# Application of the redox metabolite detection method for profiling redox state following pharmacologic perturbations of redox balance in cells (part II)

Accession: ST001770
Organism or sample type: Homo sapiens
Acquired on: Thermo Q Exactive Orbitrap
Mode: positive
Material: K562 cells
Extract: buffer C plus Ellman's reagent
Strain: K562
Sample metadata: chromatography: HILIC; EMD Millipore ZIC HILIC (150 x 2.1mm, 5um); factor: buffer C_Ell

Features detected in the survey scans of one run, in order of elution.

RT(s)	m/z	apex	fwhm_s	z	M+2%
186	125.071	1.5e5	15	-	-
186	74.094	1.5e5	17	-	-
186	183.078	1.5e5	37	-	-
186	843.663	1.1e5	15	-	-
186	820.618	9.7e4	11	-	-
186	238.227	9.6e4	19	-	-
186	182.165	9.5e4	11	-	-
186	632.170	9.5e4	13	-	-
186	838.625	9.2e4	13	-	-
186	215.139	8.9e4	11	-	-
186	675.541	8.8e4	17	-	-
186	120.055	7.8e4	28	-	-
188	146.980	7.2e5	17	-	-
188	104.082	3.9e5	11	-	-
188	203.139	3.5e5	24	-	-
188	252.109	3.0e5	26	-	-
188	179.103	2.1e5	15	-	-
188	103.955	1.7e5	13	-	-
188	163.133	1.7e5	73	-	-
188	171.138	1.5e5	92	-	-
188	186.009	1.2e5	11	-	-
188	149.013	1.2e5	15	-	-
188	292.165	1.1e5	9	-	-
188	143.154	9.8e4	15	-	-
188	158.096	9.2e4	37	-	-
188	252.997	8.7e4	15	-	-
188	111.092	8.4e4	22	-	-
188	749.619	8.0e4	28	-	-
188	233.914	7.9e4	13	-	-
190	399.026	3.1e5	15	-	-
190	194.084	2.6e5	62	-	-
190	161.103	2.4e5	13	-	-
190	367.095	2.3e5	15	-	-
190	720.551	1.5e5	15	-	-
190	199.169	1.2e5	28	-	-
190	476.394	1.1e5	32	-	-
190	402.357	1.0e5	19	-	-
190	159.117	1.0e5	30	-	-
190	415.042	1.0e5	15	-	-
190	471.104	1.0e5	17	-	-
190	438.378	9.9e4	28	-	-
190	105.954	9.5e4	11	-	-
190	89.107	8.1e4	9	-	-
190	759.634	8.1e4	9	-	-
190	142.122	7.8e4	17	-	-
190	364.136	7.3e4	17	-	-
190	228.123	6.4e4	9	-	-
192	284.196	1.0e6	56	-	-
192	88.076	3.0e5	90	-	-
192	377.044	2.8e5	15	-	-
192	400.120	2.4e5	15	-	-
192	286.162	2.1e5	13	-	-
192	128.070	1.6e5	13	-	-
192	141.066	1.5e5	19	-	-
192	815.691	1.4e5	22	-	-
192	250.093	1.4e5	13	-	-
192	775.637	1.3e5	37	-	-
192	664.460	9.7e4	13	-	-
192	393.019	9.6e4	11	-	-
192	179.107	9.1e4	32	-	-
192	253.127	8.9e4	17	-	-
192	121.966	8.8e4	11	-	-
192	140.082	8.2e4	11	-	-
192	195.101	8.0e4	30	-	-
192	205.086	7.8e4	9	-	-
192	186.196	7.4e4	13	-	-
192	154.086	7.3e4	13	-	-
192	526.431	7.1e4	15	-	-
192	722.594	6.9e4	9	-	-
192	74.080	6.4e4	13	-	-
195	290.123	8.6e5	17	1	-
195	277.198	3.5e5	90	-	-
195	239.175	2.8e5	22	-	-
195	504.887	1.8e5	22	-	-
195	355.044	1.8e5	9	-	-
195	144.065	1.5e5	19	-	-
195	560.470	1.5e5	56	-	-
195	158.165	1.4e5	28	-	-
195	488.357	1.2e5	26	-	-
195	460.268	1.0e5	34	-	-
195	444.331	9.8e4	13	-	-
195	279.133	9.3e4	30	-	-
195	161.092	7.6e4	15	-	-
195	432.387	7.4e4	22	-	-
195	858.941	7.4e4	9	-	-
195	130.086	7.2e4	22	-	-
195	355.033	7.1e4	9	-	-
195	358.294	6.9e4	21	-	-
195	211.180	5.7e4	15	-	-
197	272.112	3.1e5	34	-	-
197	113.071	2.3e5	13	-	-
197	244.154	1.9e5	15	-	-
197	126.066	1.2e5	11	-	-
197	436.216	8.3e4	13	-	-
199	482.905	4.6e5	30	1	21
199	72.044	3.4e5	21	-	-
199	162.076	1.0e5	24	-	-
199	693.991	7.1e4	9	-	-
199	240.179	6.8e4	13	-	-
199	537.166	6.5e4	13	-	-
199	183.149	5.7e4	15	-	-
201	152.047	4.1e5	81	-	-
201	269.138	4.1e5	30	1	-
201	204.123	2.2e5	26	-	-
201	131.162	2.1e5	62	-	-
201	314.195	1.9e5	30	-	-
201	374.062	1.4e5	47	-	-
201	498.879	9.7e4	26	-	-
201	91.054	6.6e4	17	-	-
201	465.376	6.3e4	15	-	-
201	261.242	5.3e4	9	-	-
203	173.103	6.1e5	15	-	-
203	234.133	4.2e5	47	-	-
203	264.202	3.2e5	15	-	-
203	236.171	2.2e5	13	-	-
203	414.234	1.6e5	22	-	-
203	191.114	1.4e5	13	-	-
203	191.164	1.3e5	49	-	-
203	241.154	1.0e5	53	-	-
203	172.097	1.0e5	28	-	-
205	472.915	3.1e5	26	-	-
205	414.169	2.6e5	24	-	-
205	391.072	1.9e5	21	-	-
205	252.053	1.5e5	11	-	-
205	127.039	1.3e5	17	-	-
205	513.356	1.2e5	28	-	-
205	804.987	8.6e4	11	-	-
205	304.247	7.8e4	15	-	-
205	205.086	7.5e4	11	-	-
205	720.551	7.0e4	11	-	-
205	351.100	6.6e4	15	-	-
205	336.325	5.7e4	9	-	-
207	154.044	1.7e5	71	-	-
207	147.076	1.4e5	19	-	-
210	229.154	2.1e5	23	-	-
210	153.066	1.8e5	13	-	-
210	217.121	1.7e5	9	-	-
210	645.064	1.4e5	9	-	-
210	158.117	1.2e5	21	-	-
210	356.115	1.2e5	26	-	-
210	257.152	9.0e4	11	-	-
210	343.197	8.0e4	13	-	-
210	186.196	7.1e4	9	-	-
210	731.539	5.3e4	13	-	-
212	375.098	9.2e5	26	1	-
212	245.149	2.2e5	26	-	-
212	142.086	1.9e5	11	-	-
212	154.061	1.8e5	17	-	-
212	83.060	1.6e5	34	-	-
212	331.108	1.5e5	19	-	-
212	399.127	1.5e5	17	-	-
212	286.103	1.3e5	11	-	-
212	208.169	1.2e5	58	-	-
212	74.060	1.2e5	19	-	-
212	669.203	9.7e4	9	-	-
212	233.149	9.3e4	21	-	-
212	147.092	7.7e4	11	-	-
212	693.561	7.1e4	9	-	-
212	228.123	5.8e4	13	-	-
214	137.046	8.4e5	15	-	-
214	709.196	3.4e5	34	-	-
214	689.213	3.1e5	24	-	-
214	910.848	2.3e5	26	1	-
214	426.205	2.1e5	28	-	-
214	122.096	2.0e5	64	-	-
214	421.335	1.3e5	45	-	-
214	235.169	1.1e5	41	-	-
214	172.169	1.0e5	24	-	-
214	916.831	1.0e5	17	-	-
214	664.461	9.9e4	9	-	-
214	383.399	9.5e4	34	-	-
214	177.123	7.9e4	9	-	-
214	76.356	6.7e4	30	-	-
214	87.510	5.8e4	11	-	-
216	900.858	6.9e5	21	1	35
216	170.073	6.1e5	13	-	-
216	170.075	6.0e5	11	-	-
216	121.040	5.0e5	19	-	-
216	170.089	4.7e5	11	-	-
216	599.056	4.2e5	26	1	-
216	124.076	2.9e5	13	-	-
216	170.071	2.5e5	11	-	-
216	803.041	2.5e5	17	-	-
216	167.081	2.4e5	32	-	-
216	146.027	2.1e5	17	-	-
216	87.623	8.6e4	11	-	-
218	134.060	6.3e5	15	-	-
218	662.020	5.6e5	26	1	-
218	113.071	4.7e5	13	-	-
218	283.103	4.3e5	19	-	-
218	139.050	3.4e5	19	-	-
218	474.044	3.1e5	19	-	-
218	171.077	2.9e5	23	-	-
218	882.871	2.5e5	21	-	-
218	123.092	1.6e5	34	-	-
220	523.955	1.8e5	21	-	-
220	228.232	1.7e5	73	-	-
220	177.127	1.7e5	64	-	-
220	422.977	1.6e5	23	-	-
220	111.092	1.2e5	13	-	-
222	150.112	6.4e5	15	-	-
222	151.061	6.3e5	15	-	-
222	118.123	4.7e5	13	-	-
222	502.040	4.6e5	28	-	-
222	411.943	3.9e5	28	-	-
222	894.848	3.4e5	17	1	-
222	157.170	3.3e5	53	-	-
222	312.130	3.2e5	17	-	-
222	356.279	3.0e5	92	-	-
222	478.000	2.6e5	17	-	-
222	449.980	2.6e5	21	-	-
222	445.725	2.1e5	13	-	-
222	358.232	2.1e5	51	-	-
222	97.653	1.9e5	19	-	-
222	339.344	1.7e5	66	-	-
222	97.651	1.4e5	19	-	-
222	132.102	1.3e5	43	-	-
222	116.070	1.1e5	13	-	-
222	745.557	1.1e5	15	-	-
222	304.299	7.7e4	9	-	-
224	532.014	8.3e5	26	1	-
224	445.936	5.8e5	26	-	-
224	428.951	3.9e5	28	-	-
224	119.085	1.6e5	75	-	-
224	72.044	1.6e5	17	-	-
224	664.460	1.2e5	17	-	-
224	97.101	8.7e4	13	-	-
224	438.377	8.1e4	9	-	-
224	126.055	7.4e4	11	-	-
224	716.556	7.3e4	11	-	-
224	143.154	6.8e4	11	-	-
224	81.393	4.7e4	11	-	-
227	199.027	5.4e5	17	-	-
227	143.081	4.4e5	13	-	-
227	172.115	3.2e5	85	-	-
227	412.936	2.9e5	28	-	-
227	111.493	2.4e5	32	-	-
227	199.071	2.0e5	15	-	-
227	446.224	1.9e5	15	-	-
227	450.973	1.7e5	17	-	-
227	201.024	1.4e5	15	-	-
227	285.133	1.1e5	19	-	-
227	183.078	1.0e5	13	-	-
227	233.149	9.7e4	15	-	-
227	768.587	8.8e4	9	-	-
227	209.102	7.7e4	9	-	-
229	420.331	5.4e5	354	-	-
229	868.885	2.9e5	9	-	-
229	131.034	2.5e5	9	-	-
229	199.169	1.3e5	30	-	-
229	91.054	1.2e5	17	-	-
229	234.185	9.4e4	11	-	-
229	141.138	8.8e4	11	-	-
229	454.924	8.3e4	8	-	-
231	226.180	2.5e5	81	-	-
231	219.174	1.5e5	73	-	-
231	189.123	1.5e5	17	-	-
231	576.409	1.3e5	58	-	-
231	325.143	8.9e4	8	-	-
231	175.116	8.2e4	8	-	-
233	449.968	9.6e5	30	-	-
233	335.084	4.3e5	34	-	-
233	335.089	3.9e5	34	-	-
233	264.144	1.8e5	17	-	-
233	227.102	1.8e5	28	-	-
233	240.142	1.7e5	32	-	-
233	279.101	1.7e5	23	-	-
233	770.603	1.1e5	8	-	-
233	147.091	1.1e5	15	-	-
233	229.154	1.1e5	21	-	-
233	787.663	1.0e5	26	-	-
233	265.180	9.9e4	8	-	-
233	76.356	7.7e4	23	-	-
233	731.604	7.3e4	8	-	-
235	197.128	4.9e5	17	-	-
235	214.091	3.4e5	90	-	-
235	841.948	2.8e5	13	-	-
235	244.190	1.8e5	17	-	-
235	268.104	1.7e5	17	-	-
235	313.175	1.6e5	17	-	-
235	620.435	1.2e5	11	-	-
235	83.775	9.0e4	25	-	-
235	144.138	7.2e4	8	-	-
235	193.133	7.1e4	8	-	-
235	100.076	5.4e4	11	-	-
237	688.217	8.1e5	73	-	-
237	213.098	5.9e5	55	-	-
237	818.928	1.6e5	19	-	-
237	330.008	1.0e5	28	-	-
237	245.149	8.9e4	17	-	-
239	128.070	1.4e5	25	-	-
239	213.123	7.2e4	8	-	-
239	100.112	7.0e4	15	-	-
241	257.112	1.9e5	17	-	-
241	184.181	1.4e5	17	-	-
241	383.216	1.1e5	13	-	-
244	251.077	5.9e5	15	-	-
244	421.959	1.6e5	17	-	-
246	172.060	4.5e5	21	-	-
246	257.076	1.3e5	15	-	-
246	91.054	1.1e5	11	-	-
246	183.078	9.3e4	8	-	-
246	84.620	7.7e4	8	-	-
248	137.046	5.7e5	17	-	-
248	185.165	1.3e5	21	-	-
250	817.931	4.6e5	36	-	-
250	491.982	3.2e5	38	-	-
250	167.081	2.5e5	17	-	-
250	158.117	2.3e5	15	-	-
250	435.939	2.3e5	21	-	-
250	112.050	2.1e5	13	-	-
250	90.547	1.7e5	45	-	-
250	364.988	1.7e5	11	-	-
252	444.031	1.0e6	34	-	-
252	414.050	6.0e5	11	-	-
252	436.932	2.6e5	28	-	-
252	90.546	1.4e5	34	-	-
254	413.911	3.8e5	8	-	-
256	336.023	9.3e5	79	-	-
256	143.081	1.7e5	8	-	-
258	75.100	5.0e5	32	-	-
258	413.936	3.2e5	8	-	-
258	137.059	1.9e5	11	-	-
261	186.076	2.7e5	11	-	-
261	215.102	2.6e5	19	-	-
261	350.986	2.4e5	19	-	-
261	420.317	2.0e5	36	-	-
265	152.057	1.9e5	8	-	-
267	331.002	2.6e5	15	-	-
267	103.751	1.2e5	25	-	-
269	380.963	5.1e5	42	-	-
271	813.973	3.2e5	34	-	-
271	328.138	2.4e5	8	-	-
271	220.203	2.3e5	25	-	-
271	113.107	2.2e5	11	-	-
271	146.117	1.8e5	13	-	-
271	72.044	1.3e5	13	-	-
273	221.115	7.0e5	15	-	-
273	98.023	2.8e5	13	-	-
273	281.098	2.1e5	13	-	-
273	166.072	1.7e5	13	-	-
278	125.071	2.9e5	21	-	-
278	103.751	1.6e5	11	-	-
280	103.500	8.1e5	40	-	-
280	89.997	4.0e5	36	-	-
280	89.995	3.1e5	38	-	-
280	350.986	3.1e5	19	-	-
282	413.960	9.4e5	11	-	-
282	90.055	6.9e5	21	-	-
282	328.138	3.5e5	8	-	-
284	227.084	7.9e5	11	-	-
284	215.139	6.0e5	15	-	-
284	91.053	4.5e5	8	-	-
284	364.989	4.1e5	32	-	-
284	307.110	2.4e5	8	-	-
286	229.154	9.8e5	17	-	-
286	114.037	6.9e5	11	-	-
286	394.016	4.4e5	13	-	-
286	138.066	4.1e5	8	-	-
286	166.029	3.8e5	13	-	-
286	491.982	2.7e5	30	-	-
286	352.940	2.0e5	11	-	-
288	91.054	1.0e6	8	-	-
288	120.086	1.0e6	6	-	-
288	426.205	8.9e5	11	-	-
288	107.049	7.6e5	13	-	-
288	121.078	6.9e5	13	-	-
288	289.055	6.3e5	13	-	-
288	120.087	5.6e5	6	-	-
288	190.086	4.4e5	13	-	-
288	319.020	3.9e5	23	-	-
288	168.011	3.2e5	40	-	-
288	120.045	2.9e5	11	-	-
288	171.103	2.5e5	13	-	-
288	88.278	2.2e5	11	-	-
290	167.083	8.3e5	15	-	-
290	104.057	4.5e5	13	-	-
290	77.038	4.0e5	13	-	-
290	128.101	4.0e5	13	-	-
290	111.081	3.1e5	11	-	-
290	152.047	3.1e5	17	-	-
290	375.098	2.6e5	13	-	-
290	718.572	2.2e5	43	-	-
290	79.054	2.0e5	11	-	-
290	170.081	1.8e5	19	-	-
292	788.614	9.2e5	47	1	-
292	787.602	5.6e5	49	-	-
292	572.084	2.3e5	13	-	-
292	298.114	1.9e5	13	-	-
292	113.107	1.9e5	77	-	-
292	338.034	1.4e5	23	-	-
292	84.507	9.6e4	43	-	-
294	290.123	9.4e5	53	-	-
294	86.060	7.5e5	13	-	-
294	732.552	7.3e5	51	-	-
294	88.076	4.1e5	51	-	-
294	734.567	3.3e5	47	-	-
294	747.607	3.0e5	47	-	-
294	189.123	2.9e5	19	-	-
294	440.267	2.5e5	28	-	-
